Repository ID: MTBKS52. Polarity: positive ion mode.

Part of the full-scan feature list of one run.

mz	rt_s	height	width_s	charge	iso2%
159.960	495	1.2e1	5	-	-
111.985	497	2.9e1	7	-	-
115.964	497	2.7e1	27	-	-
184.988	497	1.3e1	6	-	-
143.960	497	2.2e1	8	-	-
114.970	497	1.9e1	10	-	-
157.087	497	9.5e0	5	-	-
140.995	498	8.9e0	4	-	-
149.949	498	1.4e1	3	-	-
169.977	499	2.5e1	6	-	-
171.997	499	1.6e1	6	-	-
113.018	500	1.0e1	4	-	-
250.175	501	1.2e1	4	-	-
184.980	501	1.3e1	5	-	-
139.990	502	2.6e1	5	-	-
171.992	502	1.7e1	5	-	-
241.887	503	2.8e1	11	-	-
112.015	505	5.3e1	70	-	-
110.018	505	2.3e1	7	-	-
145.931	505	2.1e1	9	-	-
101.066	505	8.1e0	7	-	-
139.987	506	2.7e1	21	-	-
110.015	508	2.1e1	3	-	-
143.957	508	1.7e1	5	-	-
114.966	509	1.1e1	3	-	-
126.952	509	9.1e0	5	-	-
165.982	509	1.2e1	4	-	-
265.105	510	1.7e1	4	-	-
145.922	511	1.8e1	4	-	-
169.976	511	2.4e1	12	-	-
113.012	511	1.0e1	5	-	-
258.886	512	1.6e1	8	-	-
112.957	513	1.8e1	10	-	-
111.984	513	3.4e1	23	-	-
114.969	513	1.5e1	6	-	-
176.968	513	1.2e1	3	-	-
303.878	513	1.2e1	10	-	-
111.978	514	3.4e1	5	-	-
130.965	517	6.7e1	66	-	-
112.518	517	1.2e1	5	-	-
100.507	517	3.0e1	65	-	-
141.957	518	5.4e1	7	-	-
110.015	518	2.3e1	6	-	-
184.982	519	1.5e1	5	-	-
140.995	519	8.1e0	4	-	-
158.002	520	1.4e1	9	-	-
145.928	520	1.9e1	4	-	-
157.078	521	1.1e1	2	-	-
241.882	522	2.3e1	6	-	-
100.506	523	2.6e1	10	-	-
143.961	523	1.7e1	5	-	-
171.992	524	2.1e1	11	-	-
143.957	524	1.6e1	5	-	-
157.085	524	1.0e1	5	-	-
159.963	524	1.2e1	3	-	-
156.962	524	1.1e1	5	-	-
111.982	525	2.8e1	12	-	-
184.988	525	1.7e1	10	-	-
172.976	525	9.1e0	4	-	-
204.971	525	8.1e0	3	-	-
130.009	525	8.1e0	5	-	-
110.018	525	3.2e1	24	-	-
114.969	526	1.4e1	10	-	-
115.967	527	2.3e1	5	-	-
113.017	527	1.4e1	4	-	-
100.009	527	1.0e1	8	-	-
143.956	529	2.1e1	3	-	-
100.509	530	2.5e1	11	-	-
114.974	530	1.5e1	5	-	-
258.882	530	1.4e1	3	-	-
115.964	531	2.3e1	8	-	-
112.959	531	2.1e1	14	-	-
159.961	531	1.9e1	5	-	-
156.962	532	1.5e1	6	-	-
140.951	533	9.1e0	4	-	-
333.216	533	8.1e0	4	-	-
117.931	533	1.1e1	5	-	-
143.957	534	1.9e1	5	-	-
145.926	534	1.8e1	8	-	-
101.505	534	8.1e0	4	-	-
158.003	535	1.9e1	7	-	-
130.011	535	1.0e1	5	-	-
275.200	536	1.4e1	4	-	-
184.984	536	1.7e1	6	-	-
199.988	536	1.1e1	4	-	-
303.883	537	1.3e1	5	-	-
258.887	537	1.8e1	5	-	-
171.993	537	1.1e1	5	-	-
141.958	538	5.0e1	22	-	-
241.882	538	3.0e1	9	-	-
101.068	539	1.0e1	4	-	-
113.014	540	1.3e1	4	-	-
117.957	540	9.1e0	4	-	-
100.508	540	3.0e1	9	-	-
153.980	540	1.0e1	3	-	-
137.963	540	9.1e0	3	-	-
184.980	542	2.1e1	5	-	-
117.929	542	9.1e0	5	-	-
171.989	542	1.9e1	8	-	-
169.977	542	1.8e1	4	-	-
